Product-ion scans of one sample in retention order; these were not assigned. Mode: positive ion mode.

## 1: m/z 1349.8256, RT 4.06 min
441.259(3);443.280(4);445.290(4);
461.236(4);462.237(3);465.261(100);
466.266(39);467.266(5);468.275(4);
649.260(4);683.382(8);683.892(18);
684.391(9);905.543(6);907.531(37);
908.535(17);909.543(8);1126.668(4)

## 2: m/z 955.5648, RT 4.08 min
237.038(24);425.263(10);443.283(20);
465.258(21);466.065(9);466.263(19);
467.268(12);469.291(11);483.314(10);
497.291(9);499.314(12);509.276(11);
510.245(11);511.294(19);512.261(9);
513.280(100);514.284(31);626.301(12)

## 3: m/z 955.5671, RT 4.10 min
257.247(11);295.283(11);299.959(12);
441.259(18);443.274(22);444.283(12);
451.231(15);465.260(54);466.273(13);
467.273(14);468.275(13);483.276(12);
485.327(12);509.287(14);513.284(100);
514.286(67);515.302(18);625.294(12)

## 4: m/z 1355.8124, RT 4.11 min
425.274(5);441.265(9);443.280(25);
444.281(5);444.328(4);465.261(100);
466.264(54);467.267(33);691.366(7);
692.363(5);695.427(5);907.528(12);
908.534(34);909.538(10);910.550(7);
913.013(5);941.493(5);1134.140(5)

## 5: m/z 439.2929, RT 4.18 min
105.070(26);123.118(26);141.056(15);
149.028(16);165.021(20);167.036(100);
171.122(17);177.092(22);189.096(16);
203.183(24);215.183(18);253.118(23);
259.245(18);271.137(29);367.984(17);
425.272(37);437.235(19);437.302(21)

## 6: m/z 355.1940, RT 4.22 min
121.099(79);131.087(76);151.024(100);
154.075(76);160.129(82);199.115(88);
216.087(73);238.085(81);272.058(79);
279.195(75);280.138(79);290.060(81);
312.181(78);317.141(81);322.176(76);
324.179(76);325.180(73);333.654(73)

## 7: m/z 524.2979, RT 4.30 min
125.020(5);161.020(6);211.028(4);
233.039(4);234.029(4);251.053(86);
252.056(5);267.018(4);377.159(4);
386.171(20);386.668(12);419.257(4);
437.263(19);465.292(5);483.307(100);
484.310(25);499.298(5);509.286(6)

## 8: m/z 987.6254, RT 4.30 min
251.052(3);319.224(6);465.300(3);
480.238(2);481.252(2);481.293(4);
483.308(100);484.015(3);484.310(40);
485.317(5);486.004(3);487.307(3);
488.010(2);505.334(2);527.298(23);
528.297(4);550.289(2);985.528(2)

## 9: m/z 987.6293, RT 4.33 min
161.940(5);267.033(5);319.223(11);
395.661(7);437.285(6);447.232(7);
479.276(6);481.285(14);483.308(100);
484.308(40);485.317(13);527.296(33);
528.302(14);529.302(6);542.316(6);
619.295(5);766.934(6);777.451(8)

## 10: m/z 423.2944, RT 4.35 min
131.087(70);144.096(59);145.106(61);
151.044(77);151.076(100);153.056(98);
163.076(99);177.098(70);190.099(61);
191.107(63);203.067(60);227.110(61);
233.148(54);257.233(64);285.842(61);
340.230(59);346.133(65);421.226(95)

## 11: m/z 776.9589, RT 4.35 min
191.179(30);213.165(32);248.044(100);
249.049(30);273.143(31);324.190(27);
355.164(32);364.169(40);371.066(27);
377.160(52);386.164(100);386.664(36);
387.061(28);387.167(32);425.308(32);
505.297(32);524.782(30);543.250(33)

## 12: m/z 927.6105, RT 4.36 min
161.024(3);251.053(8);437.266(4);
483.309(15);484.311(6);527.299(100);
528.302(28);529.301(8)

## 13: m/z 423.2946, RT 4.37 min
119.088(52);133.104(70);135.123(64);
147.042(77);147.088(49);147.117(52);
149.142(63);161.136(49);169.018(76);
176.987(53);184.032(51);186.150(56);
279.189(62);325.194(57);361.106(56);
377.444(58);398.044(52);421.242(100)

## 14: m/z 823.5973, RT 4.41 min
147.042(12);178.093(3);203.136(4);
314.150(4);317.170(4);357.237(4);
370.651(4);397.211(3);421.234(6);
423.287(100);424.294(31);425.296(14);
431.287(3);441.301(6);527.291(8);
528.293(6);529.301(4);823.586(20)

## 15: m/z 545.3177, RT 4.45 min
119.087(43);169.101(38);172.958(35);
196.100(34);205.049(37);241.128(39);
251.050(36);319.228(35);385.173(35);
399.292(53);404.190(37);423.276(37);
465.247(65);507.483(37);508.273(37);
515.297(38);527.298(35);543.271(100)

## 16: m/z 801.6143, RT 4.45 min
194.121(6);207.135(7);247.170(6);
249.190(9);250.190(5);262.192(5);
275.210(5);383.291(23);384.296(10);
401.202(5);401.304(100);402.309(35);
403.315(7);458.276(6);506.681(5);
548.795(5);584.845(5);775.910(5)

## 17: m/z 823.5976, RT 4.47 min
423.288(100);424.292(29);425.294(5);
441.296(5);442.298(2);464.320(2)

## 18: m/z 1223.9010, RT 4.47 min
423.287(100);424.291(26);425.293(7);
441.295(9);442.299(3);464.306(3);
823.585(41);824.589(23);825.591(8);
826.602(2);827.580(2)

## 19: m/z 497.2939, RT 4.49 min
195.099(4);271.170(4);331.035(5);
339.680(4);401.305(5);423.288(100);
424.293(5);441.305(8);453.299(8);
453.311(7);455.271(5);456.258(5);
458.298(12);459.765(4);463.241(4);
482.278(5);495.267(12);495.323(5)

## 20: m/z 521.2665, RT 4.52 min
135.116(17);163.148(34);175.150(9);
189.164(10);203.178(14);245.010(22);
353.103(10);367.121(9);381.136(11);
423.286(37);424.290(8);441.265(10);
485.236(9);503.246(100);504.248(60);
505.250(15);505.323(8);519.325(10)

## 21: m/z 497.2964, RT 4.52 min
137.132(9);242.134(9);281.107(8);
313.257(8);364.898(9);401.301(13);
423.286(100);424.304(16);441.290(15);
453.294(22);454.299(10);455.278(32);
456.272(11);457.290(34);458.300(16);
476.306(17);481.288(10);494.308(9)

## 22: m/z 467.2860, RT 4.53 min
109.099(2);126.831(2);139.071(2);
165.093(2);189.165(3);299.228(2);
423.186(3);423.287(100);424.291(54);
425.292(12);426.275(2);426.312(3);
428.274(2);432.345(2);441.298(5);
465.267(4);467.281(7)

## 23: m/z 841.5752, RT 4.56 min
226.960(6);239.140(6);354.241(6);
391.248(6);403.315(6);424.300(7);
439.258(28);439.294(9);440.264(6);
441.261(100);441.380(7);442.267(14);
443.276(11);444.127(6);459.215(6);
481.253(6);611.239(6);631.294(8)

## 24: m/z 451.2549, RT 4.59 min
106.072(22);131.080(19);255.287(18);
258.227(25);275.243(22);357.244(26);
358.243(18);366.199(19);371.267(19);
399.717(19);413.268(25);413.296(19);
431.278(100);433.286(23);444.266(19);
448.251(28);448.264(20);449.270(90)

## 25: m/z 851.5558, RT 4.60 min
203.042(6);219.057(6);291.142(6);
355.181(5);416.157(5);423.286(14);
425.246(11);447.249(16);448.253(10);
449.262(9);451.243(100);452.248(31);
453.256(15);455.274(10);722.896(6);
759.045(7);799.893(6);851.559(9)

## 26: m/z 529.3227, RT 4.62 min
251.054(15);257.220(6);349.112(4);
451.248(21);452.245(7);453.262(4);
480.264(5);481.296(6);483.307(7);
485.338(10);486.317(7);496.736(4);
509.317(6);511.300(14);512.292(4);
515.329(5);527.232(12);527.299(100)

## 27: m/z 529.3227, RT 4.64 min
107.090(8);235.060(11);251.052(36);
421.113(7);441.267(11);449.275(7);
451.244(61);452.247(10);467.322(11);
483.303(13);485.321(27);486.325(17);
497.325(7);511.302(35);512.313(19);
515.334(7);526.302(7);527.299(100)

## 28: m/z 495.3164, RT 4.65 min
161.138(20);201.165(21);207.207(20);
219.061(71);269.089(21);275.237(31);
319.223(26);341.064(25);422.269(26);
451.246(89);452.257(49);453.259(27);
457.291(100);458.294(51);475.261(25);
475.305(34);481.296(29);493.266(24)

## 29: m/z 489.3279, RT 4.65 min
119.088(9);135.116(10);165.019(11);
167.032(12);203.178(12);213.022(100);
214.023(15);221.089(9);275.243(8);
421.236(9);425.266(8);447.252(13);
449.257(14);451.244(66);471.262(20);
472.270(10);475.297(17);487.273(16)

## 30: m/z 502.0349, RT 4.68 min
112.023(19);161.130(13);170.028(19);
259.245(16);295.081(14);405.107(15);
406.085(18);425.264(24);443.268(16);
458.302(16);467.275(16);481.301(15);
487.306(12);499.034(16);499.298(29);
500.030(100);500.308(18);502.029(62)

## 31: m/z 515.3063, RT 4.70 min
167.112(43);175.148(46);212.010(48);
221.044(100);222.051(62);236.026(45);
239.051(60);354.124(43);437.204(44);
441.258(54);467.252(45);471.270(57);
471.301(59);473.278(55);477.776(42);
497.289(85);512.338(64);513.315(56)

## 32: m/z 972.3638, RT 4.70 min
219.064(29);257.101(7);293.082(11);
404.094(17);406.096(9);462.055(9);
495.307(100);496.314(39);497.309(13);
498.030(76);499.032(24);500.028(87);
501.031(22);502.027(61);503.025(12);
504.020(10);529.311(7);970.356(9)

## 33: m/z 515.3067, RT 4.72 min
176.989(64);223.058(64);239.025(78);
239.056(81);243.138(66);244.294(64);
268.126(66);273.113(79);380.162(82);
449.267(79);471.275(78);472.277(67);
479.286(67);496.163(67);512.253(100);
512.797(67);513.270(68);513.340(73)

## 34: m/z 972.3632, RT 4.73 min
219.062(14);266.073(12);293.080(16);
295.072(6);404.096(11);462.053(10);
467.276(12);495.307(80);496.310(34);
498.032(82);499.036(12);500.026(100);
501.029(22);502.024(26);503.023(9);
504.024(6);529.317(7);970.343(8)

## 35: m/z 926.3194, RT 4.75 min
173.022(14);266.072(7);293.082(15);
295.078(9);404.094(15);406.090(8);
449.266(78);450.269(20);462.060(11);
464.051(9);498.031(65);499.034(25);
500.028(100);501.028(28);502.025(64);
503.027(13);504.020(12);926.306(8)

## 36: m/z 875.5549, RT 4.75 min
173.019(37);173.053(3);309.013(3);
353.043(3);411.282(3);411.776(3);
447.249(10);448.249(3);449.265(100);
449.331(4);450.269(35);451.273(7);
465.235(3);475.269(4);503.024(3);
616.633(3);724.299(3);875.543(20)

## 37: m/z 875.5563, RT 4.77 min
173.022(32);174.025(2);174.049(3);
175.035(3);272.949(3);374.168(3);
430.960(3);431.266(2);447.249(3);
449.205(3);449.266(100);450.270(34);
451.272(9);467.276(3);490.288(3);
500.029(3);661.143(3);790.448(3)

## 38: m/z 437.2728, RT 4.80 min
99.902(8);133.104(8);151.073(10);
167.042(7);190.099(9);238.958(10);
270.940(7);273.146(8);314.015(7);
321.162(10);343.162(9);357.270(7);
377.161(8);395.238(9);400.287(8);
426.271(9);434.147(8);437.269(100)

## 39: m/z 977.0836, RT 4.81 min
161.130(6);293.080(15);295.078(11);
404.096(17);426.079(7);462.056(6);
463.064(8);464.050(14);498.028(100);
499.033(22);500.029(96);500.964(6);
501.029(27);502.026(62);503.024(14);
504.027(18);505.018(6);575.765(6)

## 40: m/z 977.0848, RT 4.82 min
293.086(10);368.118(6);404.094(11);
405.098(7);406.093(8);428.071(8);
449.276(7);462.055(8);464.054(11);
495.305(6);498.034(46);499.032(13);
500.029(100);501.034(10);502.021(29);
503.030(7);504.018(10);552.296(6)

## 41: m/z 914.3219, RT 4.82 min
266.067(15);293.087(15);295.079(11);
390.111(8);404.095(15);408.083(12);
428.066(11);437.201(10);449.258(9);
464.046(12);465.066(8);493.302(8);
498.031(100);499.034(20);500.027(66);
501.031(40);502.027(63);503.029(10)

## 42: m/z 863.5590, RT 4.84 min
165.021(4);173.022(16);194.041(4);
219.178(5);318.066(4);357.146(4);
385.130(4);435.297(4);436.202(4);
437.197(8);437.269(7);438.194(5);
449.265(100);450.269(28);451.271(11);
465.264(8);467.265(7);501.284(4)

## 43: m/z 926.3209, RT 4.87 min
173.022(18);293.079(12);449.266(46);
450.265(25);495.299(12);496.313(11);
498.034(69);499.302(9);500.030(100);
501.029(19);502.025(50);504.023(10);
511.261(10);511.303(10);525.313(14);
922.000(19);923.518(15);924.294(14)

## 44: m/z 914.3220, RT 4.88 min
266.064(14);295.080(28);404.096(28);
406.088(14);410.098(12);462.047(14);
463.054(11);464.052(13);466.055(14);
495.310(33);496.306(19);497.283(16);
498.030(61);500.028(100);501.032(31);
502.024(62);504.009(17);890.535(11)

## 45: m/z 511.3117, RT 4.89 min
149.025(4);155.020(2);248.120(2);
259.246(4);275.243(3);437.266(14);
449.267(2);451.278(2);467.315(4);
472.313(9);472.359(3);473.314(3);
481.759(2);490.321(5);491.327(3);
508.338(3);509.287(6);511.305(100)

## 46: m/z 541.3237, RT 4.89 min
214.172(61);229.112(49);231.011(47);
257.227(65);271.022(47);304.096(49);
395.147(46);457.178(51);497.316(100);
498.307(56);498.331(60);499.215(80);
499.296(72);499.328(54);505.294(48);
517.249(59);539.274(69);539.317(65)

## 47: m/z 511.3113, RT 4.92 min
175.104(2);211.110(3);214.956(3);
231.074(2);257.225(6);288.953(2);
351.325(2);373.183(2);427.525(3);
437.267(6);451.151(2);467.317(4);
478.738(3);495.263(3);508.790(2);
509.278(3);509.347(3);511.304(100)

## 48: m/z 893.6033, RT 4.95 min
219.059(14);257.228(14);273.218(7);
341.130(7);347.078(7);381.200(8);
393.250(9);475.252(8);495.309(100);
496.308(36);496.350(12);497.294(26);
499.379(7);513.235(8);534.272(7);
564.309(7);687.452(7);794.252(7)

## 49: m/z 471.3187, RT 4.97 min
121.101(12);149.135(13);163.148(15);
179.074(13);199.043(12);203.182(14);
245.110(25);257.229(14);258.230(19);
361.245(19);379.264(21);409.273(100);
410.278(38);453.300(39);454.306(18);
455.317(20);456.323(16);468.309(16)

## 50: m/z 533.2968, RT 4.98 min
195.023(42);212.056(46);218.910(43);
219.066(75);323.667(57);326.185(84);
326.677(48);381.269(45);405.235(57);
427.335(46);465.302(50);471.307(73);
484.280(55);493.300(48);495.308(100);
499.784(46);500.254(45);519.331(60)

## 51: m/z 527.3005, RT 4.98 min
123.046(15);160.026(17);188.061(26);
197.067(31);210.051(15);317.177(15);
326.182(100);326.683(60);335.688(27);
339.169(16);348.174(14);381.284(17);
437.243(18);445.333(14);455.246(15);
464.306(48);464.807(38);525.314(34)

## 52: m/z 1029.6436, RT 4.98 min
175.085(2);395.158(2);467.311(13);
468.318(8);481.242(3);489.713(2);
497.326(17);498.326(11);499.326(3);
511.305(25);512.303(7);513.310(3);
541.315(100);541.547(3);542.316(37);
543.127(2);543.319(9);1029.629(9)

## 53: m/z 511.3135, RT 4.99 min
467.314(100);468.317(35);469.316(5)

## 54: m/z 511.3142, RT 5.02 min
467.315(100);468.318(34);469.319(5)

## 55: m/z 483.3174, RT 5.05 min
121.099(40);153.027(45);197.061(53);
243.136(46);275.242(39);320.161(46);
322.230(38);326.177(51);333.255(41);
345.141(60);379.263(67);381.285(57);
407.266(59);443.268(39);451.215(38);
453.304(85);471.309(50);481.293(100)

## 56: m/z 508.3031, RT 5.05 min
197.065(2);229.068(3);326.185(3);
467.314(100);468.318(21);487.307(3);
505.317(3)

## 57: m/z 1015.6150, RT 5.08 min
249.038(17);453.304(8);454.294(4);
467.320(9);481.287(5);483.309(14);
484.314(8);511.304(15);512.304(9);
525.283(35);526.285(20);527.290(100);
528.295(36);529.294(11);533.285(14);
768.452(5);1013.587(15);1015.618(10)

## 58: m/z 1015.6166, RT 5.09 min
249.035(11);249.068(3);250.036(4);
423.249(4);453.298(4);467.317(9);
483.304(7);484.313(4);511.304(11);
512.303(4);523.265(6);525.280(31);
526.286(8);527.289(100);528.292(30);
529.297(10);533.288(5);1013.593(8)

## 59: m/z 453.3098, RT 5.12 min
147.117(22);161.129(25);163.149(18);
189.163(17);245.121(16);257.221(15);
258.232(16);259.238(16);271.236(18);
292.181(18);361.254(63);362.258(42);
379.265(100);380.267(67);389.244(29);
390.260(26);435.289(43);436.288(20)

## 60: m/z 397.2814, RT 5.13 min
133.063(32);151.107(35);159.114(32);
173.134(55);179.111(32);187.148(52);
189.165(47);199.080(34);210.159(34);
214.160(32);257.226(44);263.154(36);
327.707(32);379.265(50);381.278(100);
382.284(64);395.265(48);397.280(54)

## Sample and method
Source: Cyanobacteria
MS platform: maXis
Preparation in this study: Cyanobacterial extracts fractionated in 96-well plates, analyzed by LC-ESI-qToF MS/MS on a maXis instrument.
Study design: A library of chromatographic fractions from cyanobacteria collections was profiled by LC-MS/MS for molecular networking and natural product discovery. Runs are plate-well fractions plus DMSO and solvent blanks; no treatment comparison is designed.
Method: LC-ESI-qToF MS/MS, maXis
Study: Cyanobacteria
